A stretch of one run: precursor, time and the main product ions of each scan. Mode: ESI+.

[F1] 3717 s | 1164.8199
- MAJOR, >50%: 1147.1455
- MODERATE, 15-50%: 1148.2467 1129.1779 1106.4056 1105.0941 1090.9779 1044.9856 1033.0077 795.0544 784.8967 721.6385 678.9935 675.7903 576.4767 560.5338 552.8911 548.6642 438.9873 432.5013 422.8798 283.2158 259.1919
- MINOR, <15%: 1133.0316 1073.3381 681.5234 577.8766 318.6630 253.0312

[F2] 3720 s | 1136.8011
- MAJOR, >50%: 650.8879 649.9303 632.8496 631.8608
- MODERATE, 15-50%: 1119.3680 974.9838 813.0349 648.8916 634.9646 630.7805
- MINOR, <15%: 974.1152 973.3864 956.9824 912.4979 857.3326 856.2037 839.0404 794.9302 647.6907 633.8381 620.9476 604.6294 592.0548 550.5444 534.4238

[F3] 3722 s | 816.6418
- MAJOR, >50%: 631.7522 184.1012
- MODERATE, 15-50%: 654.8380
- MINOR, <15%: 798.9385 184.9657

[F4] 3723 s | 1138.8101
- MAJOR, >50%: 1122.3535 1121.1627 1027.1875 706.9839 653.0481 651.9913 633.9971 579.4918 576.4000 552.6816
- MODERATE, 15-50%: 1107.2167 1042.5735 1016.0486 1009.1587 977.8656 976.9790 950.8014 888.2109 832.2084 813.0421 796.9554 756.9316 717.2385 590.9478 564.9561 555.6030 551.7573 506.3867

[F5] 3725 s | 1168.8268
- MAJOR, >50%: 1088.3682 1007.1456 844.9518 682.9237
- MODERATE, 15-50%: 1151.4136 1070.8851 830.8191 827.0676 816.5688 665.9313 601.1904 588.2977 566.3724 554.5710
- MINOR, <15%: 1057.2963 988.9412 926.9155 731.7209 690.8931 686.0747 660.0186 659.0670 641.0756 608.4330 603.8604 578.8212 343.4163 325.7502

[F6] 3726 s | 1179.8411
- MAJOR, >50%: 1172.8243 1163.2689 1120.3038 1026.9072 931.1744 839.0505 593.4882
- MODERATE, 15-50%: 1136.7850 1101.0670 1070.2390 1018.9634 894.9436 857.0187 818.8251 805.8882 801.2957 787.9683 694.9178 630.6931 623.8199 620.4819 611.7274 608.6974 578.6632 577.5314 548.5197 525.6592 299.6863

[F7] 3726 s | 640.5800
- MAJOR, >50%: 292.3000 264.2686
- MODERATE, 15-50%: 510.5243 296.3311
- MINOR, <15%: 622.6042 584.4316 524.5402 496.5100 468.4785 412.4146 284.2951 266.2848

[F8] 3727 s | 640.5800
- MAJOR, >50%: 622.8260
- MODERATE, 15-50%: 623.7642 621.8486 605.7422 340.3981
- MINOR, <15%: 604.8461 584.6466 524.6752 510.7838 496.7695 339.3901 264.9810

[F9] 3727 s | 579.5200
- MAJOR, >50%: 560.8038
- MODERATE, 15-50%: 561.8082 548.8861 504.7279
- MINOR, <15%: 522.7887 505.7769 163.1957 137.1532 135.1756 123.1354 121.1526

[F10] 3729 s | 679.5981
- MAJOR, >50%: 567.3501 566.3470
- MODERATE, 15-50%: 623.4106 511.2878
- MINOR, <15%: 622.4131 619.6502 565.3434 510.2837 441.2090 440.2073 184.0734

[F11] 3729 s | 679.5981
- MAJOR, >50%: 623.6168
- MODERATE, 15-50%: 661.9388 622.6744
- MINOR, <15%: 662.7347 660.9481 621.8389 619.8513 567.5228 566.6617

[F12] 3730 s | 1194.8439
- MAJOR, >50%: 1119.0238 632.8024
- MODERATE, 15-50%: 1177.1672 1137.1206 1033.0734 957.0724 650.7844
- MINOR, <15%: 1163.1422 1150.1458 1032.1259 1028.3859 993.3804 990.2717 975.1193 838.8870 795.1382 709.0232 618.7249 612.7656 595.7952 591.5021 590.7280 572.5922 501.5815

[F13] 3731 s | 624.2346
- MAJOR, >50%: 239.0947 225.0428 221.0841
- MODERATE, 15-50%: 299.0614 295.1028 281.0509 167.0553 149.0448
- MINOR, <15%: 369.1213 359.0278 355.0695 313.1134 227.0218

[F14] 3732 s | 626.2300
- MAJOR, >50%: 239.0945 225.0427 221.0841 149.0447
- MODERATE, 15-50%: 301.0584 300.0618 299.0614 297.0994 295.1026 281.0504 241.0912 240.0951 227.0382 226.0423 223.0806 222.0845 167.0550
- MINOR, <15%: 608.5953 371.1196 369.1218 357.0667 355.0716 313.1163 296.1031 283.0472 282.0504 151.0414 150.0438

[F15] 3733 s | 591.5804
- MAJOR, >50%: 535.7157
- MODERATE, 15-50%: 573.7858
- MINOR, <15%: 574.7519 572.8735 555.7893 545.8203 533.7974 309.3775

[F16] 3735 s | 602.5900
- MAJOR, >50%: 584.7922
- MINOR, <15%: 572.8060

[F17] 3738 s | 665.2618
- MAJOR, >50%: 647.8346 646.8591 609.5935 608.5865
- MODERATE, 15-50%: 629.7407 300.3713
- MINOR, <15%: 630.8074 628.7949 617.9214 616.8826 607.6785 553.5203 552.5442

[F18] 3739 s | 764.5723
- MAJOR, >50%: 747.0415 579.8317 491.5685 184.1303
- MODERATE, 15-50%: 747.9086 745.9908 706.8647 704.8284 677.7992 623.7970 575.7562 185.0742
- MINOR, <15%: 729.9894 721.8784 719.9541 719.1531 708.7948 707.7960 703.9651 666.8053 643.9386 640.9792 639.7991 580.6571 578.7116 577.8235 493.6705 186.2011

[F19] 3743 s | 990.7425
- MAJOR, >50%: 972.9982
- MODERATE, 15-50%: 973.9954 917.1390 430.4750 283.3035
- MINOR, <15%: 959.0295 946.2637 935.3536 932.0726 930.9126 915.1122 908.9924 891.8280 882.0735 849.8853 840.3270 825.9878 806.0793 750.7363 665.8759 652.2081 611.8032 585.7849 533.6816 522.8500 442.5112 378.3494 341.3093

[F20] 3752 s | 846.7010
- MAJOR, >50%: 184.0732
- MODERATE, 15-50%: 661.6073 185.0766
- MINOR, <15%: 186.0782

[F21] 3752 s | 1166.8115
- MAJOR, >50%: 1149.0813 856.9518 582.5392 576.3085 564.5540
- MODERATE, 15-50%: 1154.5991 1139.9714 1106.3303 1092.0911 1055.9561 1054.0844 1046.8195 1005.0995 927.0062 907.1427 865.9537 726.9590 682.6553 632.2003 619.6012 606.7421 594.3295 590.5515 579.5165 563.5768 541.6017 537.9124 483.7029

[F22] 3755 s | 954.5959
- MAJOR, >50%: 937.1481 936.1292 842.0270
- MODERATE, 15-50%: 938.0035 920.0432 910.0458 896.0847 895.2625 894.4608 878.1426 859.8671 843.0182 760.8037 640.8551 630.8224 615.6776 612.8893 603.8974 584.9126 577.8391 561.6248 392.3810
- MINOR, <15%: 919.1890 896.7916 867.4829 849.9310 642.0891 575.9150

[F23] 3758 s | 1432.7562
- MAJOR, >50%: 1398.8179 1150.3513 1073.3024 1036.1178 819.0001 699.8098 662.8521 632.0408 576.8461 546.4194
- MODERATE, 15-50%: 1422.4440 1415.1770 1383.6216 1371.8099 1230.3395 1196.7408 1188.1699 1173.3842 1171.6062 1067.1199 974.1793 951.2194 935.8058 829.7858 807.4629 791.9545 748.9271 725.8505

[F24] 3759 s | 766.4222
- MAJOR, >50%: 748.8865 747.9081 723.7355 707.7898 625.8235 296.3396
- MODERATE, 15-50%: 749.7261 723.0863 710.7484 709.7710 667.7395 643.9047 642.9280 641.8004 340.3457
- MINOR, <15%: 734.6754 729.8794 724.5874 708.8164 706.8029 668.6661 625.0782 603.8345 586.8456 510.6600 493.5795 482.4813 481.2199

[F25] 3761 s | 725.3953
- MAJOR, >50%: 708.3997
- MODERATE, 15-50%: 340.1422
- MINOR, <15%: 706.8628 352.3496

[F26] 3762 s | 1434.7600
- MAJOR, >50%: 1313.3888 1285.4061 1271.2554 1261.6508 1251.4491 1099.7045 908.1201 812.9429 451.3645
- MODERATE, 15-50%: 1421.3470 1382.2749 1372.0542 1368.5300 1319.3920 1236.5676 1215.3070 1012.3866 888.1782 855.7340 819.1268 806.1642 687.7389 670.5842 655.0327 582.0560 399.9631 370.9357 291.0126

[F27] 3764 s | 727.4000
- MAJOR, >50%: 710.4760 709.3988
- MODERATE, 15-50%: 341.1847 340.1662
- MINOR, <15%: 707.8344 670.7811 342.1627

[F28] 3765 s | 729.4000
- MAJOR, >50%: 711.7911 710.8270 391.4505
- MODERATE, 15-50%: 712.7133 342.3419 339.3958
- MINOR, <15%: 720.4520 697.8761 696.7285 673.8679 672.7522 669.6603 640.9254 629.1001 606.6761 534.8296 365.4518 344.1187 343.2102 333.7264 167.8501

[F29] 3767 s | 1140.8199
- MAJOR, >50%: 1123.1548 1085.0240 654.9212
- MODERATE, 15-50%: 1081.1882 1055.1644 1023.1564 1011.4846 979.1202 935.1080 883.8787 816.1775 815.0442 805.8799 765.4929 709.0302 665.7263 658.9363 654.1433 577.6420 564.3430 538.5822 535.4536 524.6602 514.5834 512.7495 510.5634 508.4152 414.4378

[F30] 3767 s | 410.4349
- MAJOR, >50%: 374.7072 369.4307 368.3185 217.2257
- MODERATE, 15-50%: 383.7348 366.4539 355.6575 353.4121 349.1844 323.6645 293.9602 284.3434 265.3208 264.2684 257.9344 238.2717 223.2733 123.1119

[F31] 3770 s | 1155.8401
- MAJOR, >50%: 1139.4867 1138.4272 1137.6338 1058.4890 872.6960 596.2545 581.5378
- MODERATE, 15-50%: 1112.3788 1096.4739 1068.7980 995.3622 930.1439 928.1177 915.0408 888.1375 661.6882 654.6433 647.4609 624.6249 577.6816 567.4508 563.1363 553.6025 551.6019 545.7001 524.5375 498.4293 350.4167

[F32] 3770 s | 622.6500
- MAJOR, >50%: 604.8468
- MINOR, <15%: 605.7261

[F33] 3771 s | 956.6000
- MAJOR, >50%: 264.2683
- MODERATE, 15-50%: 292.2998 252.2679
- MINOR, <15%: 282.2788 184.0732

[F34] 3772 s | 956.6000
- MAJOR, >50%: 632.8672 614.8532
- MODERATE, 15-50%: 795.1038
- MINOR, <15%: 939.1923 938.1340 897.0386 844.0409 616.8948 615.7521 602.8430

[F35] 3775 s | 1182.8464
- MAJOR, >50%: 1165.2831
- MODERATE, 15-50%: 1151.4753 1044.2325 1042.2258 1022.9062 1021.0453 939.0704 844.8291 840.9755 697.0254 596.7131 569.4542 488.6816 486.6977
- MINOR, <15%: 1109.9188 1059.5837 874.9727 835.9225 811.0745 799.7908 777.7505 679.0609 604.8840 568.6287 513.5167 467.4903 447.7932 304.2736

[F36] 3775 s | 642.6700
- MAJOR, >50%: 642.6675
- MODERATE, 15-50%: 624.6566 596.6241 582.6091 568.5933 554.5780 540.5618 539.5588 526.5466 442.4524 441.4504 353.3970 297.3345 296.3310
- MINOR, <15%: 623.6522 595.6219 581.6060 567.5909 553.5753 525.5434 512.5305 511.5285 456.4686 455.4648 354.4003 352.3940 341.3597 298.3372

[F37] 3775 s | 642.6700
- MAJOR, >50%: 624.8914 623.9191
- MODERATE, 15-50%: 568.8188 567.8329 553.7894 539.7937 525.7766
- MINOR, <15%: 625.4932 596.8589 595.8801 582.8605 581.8577 580.8483 579.8684 554.8180 540.8775 538.8582 526.7883 521.8279 512.8026 511.7327 507.8478 479.7549 469.7301 456.6886 455.6786 442.7375 409.6618

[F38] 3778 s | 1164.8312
- MAJOR, >50%: 678.9462
- MODERATE, 15-50%: 1147.1083 660.9567
- MINOR, <15%: 1093.3021 1003.1853 1002.3829 681.4318 679.7441 642.7390 552.5415 492.7776

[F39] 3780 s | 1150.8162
- MAJOR, >50%: 646.9305 548.6656
- MODERATE, 15-50%: 1141.9771 1133.3929 1132.5074 1119.7321 1013.4492 989.1741 664.8942 589.6897
- MINOR, <15%: 1101.1285 1094.2338 1090.9246 1062.3678 1038.2230 951.2649 937.1166 824.9509 812.7850 689.4591 646.1199 606.9225 599.6199 580.7941 547.6168 546.5674 448.6627 420.4818

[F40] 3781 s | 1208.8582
- MAJOR, >50%: 1191.4835 1190.6541 1046.1857 723.1759
- MODERATE, 15-50%: 1149.3593 1138.2169 1133.2964 1092.3975 1048.0679 1047.1083 1045.5300 981.8998 912.7660 884.8857 884.1165 875.0298 867.0128 652.5523 646.8683 642.8853 631.6138 606.7277 597.6620 568.8761 567.6801 566.8634 553.3678 528.0072

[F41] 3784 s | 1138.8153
- MAJOR, >50%: 652.9103
- MODERATE, 15-50%: 1121.3025 1107.2604 1003.9807 893.1622 857.0016 848.3379 836.0720 814.8588 778.9738 682.0375 526.4323 343.8782 262.0805
- MINOR, <15%: 1133.2279 1036.2976 996.5178 775.7506 693.6866 585.9434 582.8990 563.5781 540.6801 476.9305 449.8104 445.9215 396.2015 243.2217

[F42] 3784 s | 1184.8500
- MAJOR, >50%: 1167.1202 1023.0942
- MODERATE, 15-50%: 1125.3033 1114.1654 1024.0879 1003.8170 860.0669 846.9360 698.8386 696.8549 679.7844 624.6110 426.3576
- MINOR, <15%: 1067.1796 1066.2396 1014.9762 970.0021 958.8929 697.4586 659.9005 645.7841 641.6223 608.5253 598.9366 583.6045 497.5234 490.8071 342.3695

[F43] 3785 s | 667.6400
- MAJOR, >50%: 649.8525 648.9610
- MINOR, <15%: 650.6011 631.9039 630.9110 611.7029

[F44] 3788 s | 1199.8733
- MAJOR, >50%: 1038.0214
- MINOR, <15%: 1182.3792 1039.1160 1037.0187 599.4087 597.7435

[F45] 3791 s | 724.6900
- MAJOR, >50%: 706.8898 705.9594 679.5833 666.8425
- MODERATE, 15-50%: 707.8563 681.7166
- MINOR, <15%: 689.8210 687.8087 668.6500 667.7542 623.6204 600.6940 538.8799 508.6198 390.4021 361.3354

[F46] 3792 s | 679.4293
- MAJOR, >50%: 623.5249
- MODERATE, 15-50%: 661.8896 660.9032 567.5038
- MINOR, <15%: 624.1980 511.5023

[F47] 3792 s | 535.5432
- MAJOR, >50%: 517.7388
- MINOR, <15%: 518.8346 516.8519 499.7256 493.7301 485.7018 477.6847

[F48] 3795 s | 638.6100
- MAJOR, >50%: 620.8608
- MODERATE, 15-50%: 621.8057 619.9092 604.8964
- MINOR, <15%: 603.7635 602.8602

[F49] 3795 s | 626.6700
- MAJOR, >50%: 607.9213
- MODERATE, 15-50%: 608.8922
- MINOR, <15%: 590.8810 589.9189

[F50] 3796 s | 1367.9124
- MAJOR, >50%: 1350.3943 1206.0972
- MODERATE, 15-50%: 1356.8818 1339.2579 1335.4084 1334.3796 1332.3453 1322.5459 1309.3094 1274.6819 1265.3417 1213.3258 1197.1543 1166.4517 1001.9856 999.8472 929.4358 904.3097 891.9409 880.1115 821.7225 820.6512 793.6804 782.7301 586.9513 583.5388
- MINOR, <15%: 1351.1665 729.2156

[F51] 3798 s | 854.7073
- MAJOR, >50%: 184.0731
- MODERATE, 15-50%: 795.6054 671.6132
- MINOR, <15%: 670.6137 185.0769

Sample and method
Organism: Homo sapiens
MS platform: LTQ Orbitrap Velos
Preparation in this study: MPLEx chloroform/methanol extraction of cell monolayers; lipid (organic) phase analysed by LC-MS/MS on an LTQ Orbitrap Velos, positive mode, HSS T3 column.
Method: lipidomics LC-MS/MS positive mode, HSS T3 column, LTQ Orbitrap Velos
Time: 48 h
Treatment: mock infection
Material: primary human airway epithelial cells
Project: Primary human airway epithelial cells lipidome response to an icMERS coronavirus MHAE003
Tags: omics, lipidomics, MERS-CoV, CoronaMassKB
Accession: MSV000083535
